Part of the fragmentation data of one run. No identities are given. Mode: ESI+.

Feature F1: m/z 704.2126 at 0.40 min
366.1094/6%;365.1049/100%;363.0981/4%;362.0964/34%;353.0913/5%
343.1214/2%;325.1122/5%;281.0691/2%;272.0644/2%;263.0616/2%
164.0618/1%;163.0599/16%;145.0500/5%;127.0387/1%

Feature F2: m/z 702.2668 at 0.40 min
365.1052/13%;364.0959/1%;363.1001/5%;362.0963/100%;360.1466/1%
353.0903/15%;344.0868/4%;343.1225/7%;327.1180/1%;326.1173/3%
325.1134/24%;321.0538/2%;281.0696/5%;279.0399/1%;272.0650/7%
263.0613/4%;191.0354/2%;181.0685/2%;165.0637/1%;164.0644/4%
163.0597/57%;145.0492/22%;127.0383/6%;97.0308/1%;91.0384/2%
85.0286/3%

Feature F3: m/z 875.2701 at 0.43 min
534.1625/2%;533.6531/4%;533.1558/11%;364.0948/2%;363.0993/8%
362.0964/100%;353.0937/5%;281.0716/1%

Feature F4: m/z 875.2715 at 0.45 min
534.6578/1%;534.1555/2%;533.6567/5%;533.1542/11%;364.0937/3%
363.0985/9%;362.0959/100%;353.0919/3%;281.0673/2%

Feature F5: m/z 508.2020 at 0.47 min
365.1047/9%;362.1043/2%;216.0600/1%;167.0890/10%;166.1365/2%
166.0860/73%;163.0615/2%;149.0620/4%;145.0490/2%;131.0509/2%
127.0400/1%;126.0528/1%;122.0898/2%;121.0825/9%;120.1504/1%
120.0812/100%;103.0552/4%;97.0307/2%;85.0262/2%

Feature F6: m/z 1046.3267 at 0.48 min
535.1449/2%;534.1570/7%;533.6565/18%;533.1536/43%;366.1041/2%
365.1044/22%;364.0933/4%;363.0967/7%;362.0972/100%;360.1535/2%
353.0910/2%;345.1362/1%;344.1295/1%;343.1231/6%;326.1173/2%
325.1134/7%;163.0598/8%;145.0499/1%

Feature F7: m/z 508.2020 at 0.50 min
435.1225/1%;365.1031/11%;349.1112/1%;347.1054/1%;318.0410/2%
305.0869/2%;279.0324/1%;263.0602/2%;216.9821/2%;167.0906/6%
166.0863/73%;163.0635/1%;150.1237/1%;149.0594/7%;145.0531/2%
132.0574/1%;131.0485/5%;127.0376/2%;123.0369/1%;121.0837/10%
120.1131/5%;120.0807/100%;104.0647/1%;103.0565/4%;102.9471/1%
91.0396/2%

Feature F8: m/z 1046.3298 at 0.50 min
534.6490/2%;534.1547/8%;533.6569/21%;533.1551/50%;366.1296/2%
365.1059/22%;364.0943/4%;363.1017/10%;362.0972/100%;360.1503/2%
343.1229/8%;326.1151/1%;325.1116/10%;163.0602/9%;145.0477/2%

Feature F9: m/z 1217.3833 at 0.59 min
877.2990/3%;876.2934/4%;708.2122/1%;707.2202/2%;706.2156/2%
705.7773/1%;704.7185/7%;704.5236/1%;704.2098/9%;703.2330/1%
685.2396/1%;606.1912/1%;535.1536/5%;534.6676/1%;534.1558/15%
533.6561/31%;533.1559/75%;435.1272/2%;387.0855/1%;381.0950/1%
370.0496/1%;366.1087/5%;365.1085/15%;364.1110/2%;363.1005/6%
362.1971/1%;362.0974/100%;361.1515/1%;360.1514/5%;343.1217/12%
327.0291/2%;325.1150/6%;204.0885/2%;168.0594/1%;163.0610/6%
145.0677/1%

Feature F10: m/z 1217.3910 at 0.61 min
877.3143/1%;876.2934/4%;873.2120/1%;707.7845/1%;707.2083/1%
705.2341/3%;704.7082/6%;704.2117/10%;685.2251/1%;630.1910/2%
606.1751/1%;535.1569/4%;534.6589/2%;534.1619/12%;533.6526/28%
533.3196/1%;533.1560/83%;532.5828/1%;519.6765/1%;381.0757/2%
370.0370/2%;366.1422/2%;365.1056/12%;363.0987/10%;362.0972/100%
361.1559/1%;360.1498/5%;353.0948/2%;350.1587/1%;343.1198/9%
325.1137/9%;321.0551/2%;206.0652/1%;181.0646/1%;163.0569/4%
145.0569/2%

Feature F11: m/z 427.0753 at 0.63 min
427.0781/4%;365.1146/5%;362.1219/6%;345.0943/5%;319.0310/4%
303.0379/4%;297.0520/5%;281.0423/4%;280.0393/10%;279.0387/100%
262.0320/6%;261.0309/42%;250.0588/4%;245.0498/4%;237.0312/15%
231.0116/7%;227.9846/5%;219.0175/17%;213.0090/10%;203.0223/5%
201.0076/9%;195.1163/4%;195.0243/3%;189.0372/4%;189.0100/10%
184.0034/4%;181.0103/6%;177.0055/9%;170.9954/10%;162.0134/3%
158.9933/7%;140.9852/3%;135.0035/5%;125.9932/4%;98.9201/4%
98.8803/5%

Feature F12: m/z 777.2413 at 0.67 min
645.0065/7%;620.1551/6%;606.1771/7%;451.0470/9%;436.1304/20%
435.1263/100%;435.0298/15%;433.0117/19%;431.0919/7%;426.1200/8%
417.0504/13%;415.0549/9%;415.0120/9%;409.0704/7%;397.1947/6%
397.0810/7%;397.0413/28%;381.0663/6%;365.1058/13%;363.0939/6%
362.0977/67%;362.0188/6%;353.0878/12%;352.0509/9%;349.0166/6%
337.0171/6%;321.0446/8%;319.0026/6%;295.0132/9%;289.0043/6%
279.0466/12%;276.9991/20%;273.0649/6%;272.0730/10%;183.0422/8%
174.9649/6%

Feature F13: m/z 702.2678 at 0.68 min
533.1539/2%;381.0779/1%;365.1071/17%;363.0996/6%;362.0967/100%
357.2101/2%;354.0973/2%;353.0892/18%;348.0193/1%;344.0918/2%
343.1270/5%;332.0751/1%;326.1247/1%;325.1111/9%;323.0922/1%
321.0464/2%;303.0385/1%;302.0761/2%;281.0698/8%;272.0622/7%
263.0601/4%;200.0445/3%;191.0374/1%;182.0414/2%;181.0699/2%
165.0645/2%;164.0636/4%;163.0595/30%;146.0535/1%;145.0495/13%
127.0390/1%;97.0290/2%;91.0414/4%;85.0285/1%

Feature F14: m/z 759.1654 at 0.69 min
723.1979/5%;603.1451/25%;543.1157/10%;531.9714/5%;487.0974/5%
485.1053/7%;483.1026/100%;441.0822/8%;437.0477/11%;436.0546/14%
435.0607/34%;419.0323/9%;418.0462/7%;417.2421/6%;417.0454/30%
416.1830/5%;406.0306/5%;401.0277/7%;393.0723/14%;381.0695/9%
365.1025/9%;364.0869/7%;362.1026/6%;353.0995/8%;322.0537/14%
321.0506/63%;313.0509/7%;281.0750/10%;279.0393/41%;262.0234/5%
261.0271/24%;231.0196/9%;195.0231/5%;189.0048/5%

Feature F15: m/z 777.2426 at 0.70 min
739.1754/7%;731.1707/5%;687.1339/5%;609.1547/5%;506.0116/6%
437.1198/7%;436.1251/6%;435.1249/97%;435.0233/22%;434.0185/13%
433.0235/36%;431.0489/5%;398.0477/6%;397.0430/27%;381.0759/5%
379.0448/10%;365.1008/17%;363.0941/7%;362.0969/100%;354.0856/5%
354.0467/6%;353.0922/5%;337.0296/6%;328.0310/7%;321.0517/9%
318.0251/7%;287.0940/6%;279.0006/10%;276.9984/25%;272.0711/5%
271.0052/6%;270.9633/6%;216.9813/5%;177.0167/5%;174.9627/5%
163.0620/5%

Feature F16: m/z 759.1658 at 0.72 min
723.1838/5%;604.1530/7%;603.1535/43%;572.0222/5%;543.1249/10%
529.0704/4%;521.0558/4%;485.1002/9%;484.1035/21%;483.1022/100%
441.0879/8%;437.0494/8%;436.0589/5%;435.0610/31%;427.0651/4%
419.0733/4%;419.0373/7%;418.0925/5%;417.0450/31%;411.0870/4%
365.1013/9%;362.1263/5%;339.0927/4%;337.1055/4%;333.0559/6%
327.0050/6%;325.1111/5%;323.0615/8%;321.0500/61%;297.0512/7%
280.0427/5%;279.0936/4%;279.0382/48%;273.0161/5%;261.0282/13%
223.0461/6%

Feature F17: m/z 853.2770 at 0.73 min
758.0816/3%;750.0112/3%;714.0695/3%;631.1498/3%;573.0994/3%
547.0273/4%;537.0281/4%;513.1805/7%;512.1642/15%;511.1622/100%
507.0295/3%;486.0107/3%;485.0897/3%;483.1109/6%;481.0520/3%
392.0538/4%;366.1355/10%;366.1070/3%;365.1071/24%;362.0917/8%
353.0883/3%;343.0672/3%;331.0291/3%;322.0581/4%;268.0478/3%
204.0896/12%;138.0592/7%

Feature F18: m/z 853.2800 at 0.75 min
717.0947/4%;644.0070/7%;619.1157/4%;618.8726/5%;568.8967/5%
567.5793/5%;550.0266/8%;534.6078/7%;519.0480/5%;518.4308/7%
514.1741/5%;513.1785/11%;512.1704/22%;511.1644/100%;508.6643/5%
466.6618/5%;442.0117/6%;435.7172/5%;435.1425/4%;427.0190/4%
418.9522/6%;395.0630/5%;366.1451/7%;365.1076/20%;346.9457/6%
339.9801/6%;337.0963/7%;316.0387/5%;272.0619/6%;235.0689/6%
233.0329/6%;205.0925/4%;204.0877/22%;186.0923/5%;174.9689/6%
168.0672/11%

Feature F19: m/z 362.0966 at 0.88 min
354.9765/11%;347.0945/23%;344.0892/17%;321.0400/12%;313.9660/13%
305.0825/31%;300.1690/13%;290.0134/13%;285.0224/14%;279.0365/40%
275.8955/14%;272.9379/12%;261.0277/29%;257.1386/16%;247.0530/16%
229.9839/14%;225.9617/14%;219.0220/20%;201.0096/34%;200.0421/12%
191.0394/100%;182.0354/18%;179.0198/13%;173.0281/11%;163.0789/14%
159.0012/12%;152.9823/14%;145.0477/56%;127.0361/14%;119.0174/25%
109.0289/19%;103.0235/18%;97.0264/15%;85.0306/29%

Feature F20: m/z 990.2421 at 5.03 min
770.4543/12%;753.4326/14%;721.4263/15%;713.3632/23%;648.8798/14%
648.4339/13%;648.3725/16%;640.3812/21%;634.3742/13%;631.3806/16%
625.3673/14%;624.3687/24%;591.8330/13%;527.3250/14%;511.2860/24%
507.2198/24%;486.2347/13%;485.2466/13%;453.2426/16%;444.2353/18%
436.2532/29%;422.2403/15%;404.1633/14%;358.1749/28%;354.1761/26%
339.2017/19%;327.1659/22%;323.1728/30%;309.1598/15%;226.1560/21%
226.1192/100%;217.1347/15%;211.1446/49%;198.1220/16%;183.1494/55%
115.0869/15%

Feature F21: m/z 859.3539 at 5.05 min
812.4465/16%;658.3611/11%;624.3769/14%;583.8418/14%;511.2829/12%
509.3049/10%;507.2199/16%;466.2381/16%;464.2271/12%;453.2440/14%
436.2574/25%;396.2243/11%;354.1770/39%;339.2012/16%;325.1833/11%
323.1694/25%;311.1765/10%;309.1567/12%;252.1080/19%;243.1105/10%
228.1348/11%;227.1213/36%;226.1555/21%;226.1191/100%;217.1328/27%
213.1471/14%;212.1443/14%;211.1447/32%;198.1232/39%;183.1473/51%
181.0966/14%;169.1358/14%;159.0933/12%;129.1013/11%;110.0719/21%
86.0948/19%

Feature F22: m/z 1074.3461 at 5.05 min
946.5320/19%;862.4706/12%;845.4382/12%;713.3621/13%;640.3752/20%
624.3660/27%;614.2960/15%;598.3160/13%;592.3302/12%;572.3268/14%
550.3539/11%;507.2236/21%;486.2356/14%;453.2456/16%;452.2844/17%
448.2348/15%;440.2444/15%;436.2544/20%;375.2042/12%;358.1825/15%
355.1763/12%;354.1772/14%;339.2038/22%;327.1680/23%;323.1693/33%
309.1587/20%;294.1891/12%;226.1559/16%;226.1179/100%;212.1434/15%
211.1452/34%;198.1204/15%;197.1294/12%;184.1505/15%;183.1484/35%
110.0710/12%

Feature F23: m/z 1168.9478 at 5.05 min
1144.6500/15%;1143.6469/20%;1059.6222/38%;1017.0828/15%;946.5399/14%
927.5056/16%;862.4748/17%;721.4238/15%;648.3887/18%;640.8887/27%
640.3763/19%;631.8845/19%;624.3804/26%;614.2914/18%;584.3466/15%
512.2865/17%;511.2873/37%;486.2337/19%;470.2445/28%;451.2601/14%
448.2347/15%;436.2542/44%;420.7225/15%;358.1780/16%;339.2086/15%
327.1654/32%;323.1699/38%;309.1535/23%;283.1416/20%;280.1695/17%
252.1107/17%;226.1185/100%;211.1474/23%;198.1224/19%;197.1342/25%
183.1518/29%

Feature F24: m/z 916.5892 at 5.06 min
862.4783/15%;777.4251/14%;753.4506/17%;713.3751/15%;697.3707/18%
663.4150/19%;640.8860/14%;640.3837/24%;631.8810/13%;626.3822/17%
624.3797/25%;596.3721/13%;511.2867/26%;509.3094/17%;507.2283/20%
453.2478/15%;448.2281/15%;444.2364/14%;436.2514/26%;354.1749/26%
339.2039/16%;327.1665/18%;323.1709/49%;309.1556/23%;280.1654/13%
230.1129/14%;226.1518/25%;226.1172/100%;217.1312/18%;211.1424/34%
205.1177/16%;198.1229/20%;183.1489/59%;169.1331/16%;129.1038/23%
115.0878/14%

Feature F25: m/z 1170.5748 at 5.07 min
1144.6580/18%;1060.6238/16%;903.2392/17%;862.4849/24%;753.4420/18%
640.8859/17%;624.3702/17%;598.3011/24%;572.3267/18%;533.3066/19%
511.2904/34%;507.2175/25%;483.2974/16%;476.2846/16%;470.2356/18%
453.2442/19%;437.2616/25%;436.2579/41%;426.2306/22%;388.1667/19%
358.1846/17%;354.1763/23%;327.1665/33%;323.1742/46%;309.1559/33%
280.1586/18%;260.1085/21%;257.1211/24%;226.1195/100%;212.1459/17%
211.1448/50%;205.1151/17%;198.1207/29%;183.1494/31%;115.0877/16%
110.0704/19%

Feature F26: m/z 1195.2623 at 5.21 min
1144.6750/16%;1143.6447/22%;1060.9308/15%;1059.6221/16%;905.4973/16%
862.4733/13%;663.4214/14%;643.3456/12%;624.3722/25%;598.2947/16%
535.3256/13%;511.2857/16%;507.2216/20%;442.2432/16%;436.2568/43%
426.2442/20%;408.2578/17%;399.2278/29%;388.1602/13%;381.2103/31%
371.2278/32%;354.1768/17%;339.2015/23%;327.1687/31%;323.1718/30%
286.1405/46%;268.1292/38%;243.1453/18%;227.1212/17%;226.1529/22%
226.1201/100%;211.1452/33%;198.1252/23%;183.1490/51%;136.0782/15%
115.0882/13%

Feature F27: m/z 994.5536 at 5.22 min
905.5055/18%;889.5233/11%;697.3694/11%;663.4165/13%;624.3552/14%
598.3047/12%;584.3369/13%;572.8342/12%;568.8131/12%;511.2819/16%
507.2251/14%;470.2365/12%;453.2475/11%;444.2355/12%;436.2524/13%
399.2312/18%;381.2134/26%;371.2238/12%;354.1775/19%;339.1995/12%
324.1781/13%;323.1702/30%;286.1414/28%;282.1828/12%;280.1677/14%
268.1297/30%;252.1099/12%;243.1451/13%;226.1549/20%;226.1186/100%
217.1328/22%;211.1408/23%;198.1245/12%;183.1476/27%;169.1375/13%
115.0884/14%

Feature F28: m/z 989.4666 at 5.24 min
893.4926/16%;729.3934/16%;697.3519/15%;666.3463/23%;640.3807/46%
626.3651/19%;624.3675/29%;598.2966/15%;596.3700/15%;583.8398/26%
511.2823/17%;507.2201/16%;484.2458/16%;470.2378/25%;461.7488/15%
453.2424/28%;436.2578/30%;426.2374/17%;408.2614/23%;396.2231/25%
354.1776/40%;326.1779/17%;323.1680/22%;298.1757/26%;245.1263/17%
243.1450/16%;226.1549/15%;226.1189/100%;217.1349/15%;212.1000/15%
211.1463/56%;198.1264/25%;185.0912/15%;184.1505/25%;183.1498/32%
169.1320/15%

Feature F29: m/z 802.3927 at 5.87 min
802.4035/5%;767.3894/4%;728.9884/4%;719.0862/3%;695.0704/4%
674.8818/3%;670.7836/3%;652.1181/3%;651.4155/4%;615.8998/4%
586.2988/4%;557.3101/10%;556.2986/8%;552.7979/3%;534.6886/4%
516.2838/4%;467.1522/3%;464.8225/3%;376.9223/5%;352.8775/5%
338.2739/23%;337.2712/100%;304.0774/6%;286.0680/7%;283.9647/4%
268.0598/12%;250.0537/5%;229.0670/4%;221.0360/10%;220.0365/21%
216.9640/3%;214.1602/4%

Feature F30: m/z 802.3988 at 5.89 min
670.9512/4%;641.9036/3%;625.8510/4%;592.9830/4%;587.3096/4%
557.2961/4%;499.9736/5%;494.1166/4%;471.8862/3%;466.1153/6%
454.0334/3%;444.0637/5%;436.7778/3%;436.2510/4%;351.1404/3%
338.2761/17%;337.2747/100%;292.8365/4%;286.0690/6%;278.8865/4%
268.0596/4%;250.0453/6%;245.2254/3%;225.0023/3%;220.0359/28%
202.0228/4%;197.0795/4%;184.0708/10%;177.0134/4%;172.9894/4%
165.0068/4%;152.0702/4%;142.0326/6%;124.1362/4%;111.1182/4%
83.0869/4%

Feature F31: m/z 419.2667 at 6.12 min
419.2629/6%;401.2563/3%;383.2430/3%;359.0805/2%;357.2275/2%
340.9886/2%;339.2272/2%;303.1818/2%;291.0334/2%;283.1449/16%
282.9173/3%;273.0626/2%;269.1186/3%;267.9008/3%;266.1312/9%
265.1316/100%;265.0315/2%;263.9885/2%;248.1223/9%;247.9295/2%
247.2255/2%;247.1217/55%;244.0412/2%;237.1142/2%;229.1118/13%
215.0822/2%;211.1301/3%;211.0980/14%;207.0564/3%;195.0013/3%
185.0567/2%;175.0333/2%;150.0740/2%;149.0100/2%;110.9686/2%
97.9888/2%

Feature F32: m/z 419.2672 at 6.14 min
419.2674/4%;401.2486/4%;399.2966/5%;376.2147/6%;355.1573/5%
352.9622/4%;347.0523/6%;342.0320/4%;328.3027/4%;320.9919/4%
305.8945/4%;302.9734/4%;285.0187/5%;284.1483/6%;283.2177/5%
283.1413/15%;272.9782/5%;265.1323/100%;260.9507/5%;257.9944/6%
250.8797/5%;248.1332/9%;247.2249/8%;247.1219/56%;236.0675/5%
229.1160/9%;229.0746/5%;227.1089/4%;227.0245/4%;211.1010/16%
209.1164/4%;161.1334/6%;157.0160/5%;156.0105/5%;149.0754/4%
133.0712/4%

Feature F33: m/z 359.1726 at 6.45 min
338.2044/6%;319.1906/5%;311.2010/6%;308.1912/7%;307.9549/6%
306.0452/6%;297.9950/6%;297.2342/5%;293.1593/57%;278.0595/5%
276.1555/17%;275.1510/100%;273.1309/5%;268.9248/8%;259.1681/5%
258.1473/12%;257.1383/14%;243.8672/12%;239.1320/21%;227.0376/5%
214.0420/6%;212.0796/6%;149.0109/14%;131.0030/10%;105.0300/6%
98.0255/8%

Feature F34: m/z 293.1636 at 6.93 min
293.1634/55%;277.1845/4%;277.1484/3%;276.1560/20%;275.1533/100%
258.0058/3%;257.1769/3%;257.1440/30%;240.1335/7%;239.1310/18%
236.1607/2%;230.9239/2%;206.1288/2%;204.0524/2%;193.0327/2%
187.0639/3%;167.0248/3%;165.0428/3%;155.0492/2%;98.9771/3%
97.0343/3%

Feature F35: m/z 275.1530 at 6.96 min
275.1526/100%;273.1624/2%;272.9172/1%;258.1481/3%;257.2858/1%
257.1427/24%;257.1118/1%;256.1255/1%;244.1332/1%;241.1630/2%
240.1463/2%;239.1309/14%;223.1524/2%;223.0815/1%;221.1290/1%
209.0795/1%;204.0898/2%;197.0475/2%;179.0213/2%;165.0924/2%
161.0130/2%;153.0209/2%;147.0429/1%;146.9946/2%;141.0240/2%
139.0091/1%;128.9844/1%;117.9879/1%;110.9741/2%

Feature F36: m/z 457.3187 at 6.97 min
341.2044/1%;311.1753/3%;294.1660/7%;293.1633/32%;277.1831/5%
277.1518/2%;276.1569/13%;275.2437/1%;275.1525/100%;258.1434/2%
257.1420/24%;239.1299/12%

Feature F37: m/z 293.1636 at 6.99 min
293.1614/39%;277.1439/2%;276.1565/17%;275.1520/100%;275.1064/3%
270.8633/3%;262.1463/3%;258.1403/3%;257.1443/22%;254.1668/2%
239.1305/3%;223.1562/3%;187.1098/2%

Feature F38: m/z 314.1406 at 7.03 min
293.1621/23%;276.1515/7%;275.1524/100%;273.1129/4%;273.0851/4%
270.9568/4%;257.1404/22%;256.1035/4%;255.1037/5%;254.0939/4%
239.1352/7%;238.1731/4%;235.1426/5%;223.0298/4%;213.0232/3%
173.0144/4%;168.9609/4%;167.0226/5%;151.0194/4%;149.0611/7%
148.0874/5%;146.1171/5%;135.0723/4%;116.9791/4%

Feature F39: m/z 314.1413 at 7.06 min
311.1720/6%;293.1653/47%;292.1272/7%;277.1934/5%;275.1523/100%
272.9632/5%;271.0948/5%;257.1406/27%;255.1057/6%;240.1305/9%
239.1303/21%;239.0564/7%;231.9701/7%;230.9398/6%;221.0472/5%
215.0329/5%;181.0515/6%;179.0492/8%;173.0076/5%;167.0552/8%
167.0097/7%;163.1453/7%;156.9951/6%;149.1292/5%;148.9865/5%
147.1101/6%;146.9739/8%;127.9785/5%;121.0984/7%;115.0528/7%
105.0313/11%;79.0573/9%

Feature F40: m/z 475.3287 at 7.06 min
475.3268/5%;445.2385/5%;353.0469/5%;351.1918/5%;351.0399/6%
348.1285/4%;347.1060/4%;338.3467/4%;318.9840/4%;311.1714/9%
301.1398/3%;295.1684/3%;294.1755/7%;293.2213/5%;293.1628/26%
293.0211/5%;280.0063/5%;279.9666/4%;276.1519/14%;275.2023/4%
275.1517/100%;275.0634/4%;257.1411/23%;249.0711/4%;239.1339/6%
237.1318/4%;235.0114/4%;234.9319/4%;185.0100/4%;179.0813/6%
178.9753/4%;152.9867/4%;145.9175/4%

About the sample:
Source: Homo sapiens
Mass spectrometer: maXis
Extract: methanol-water (4:1)
Clinical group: healthy
Method: positive ESI, C18 RP-UPLC, maXis Impact, 5 uL injection
Material: breast milk
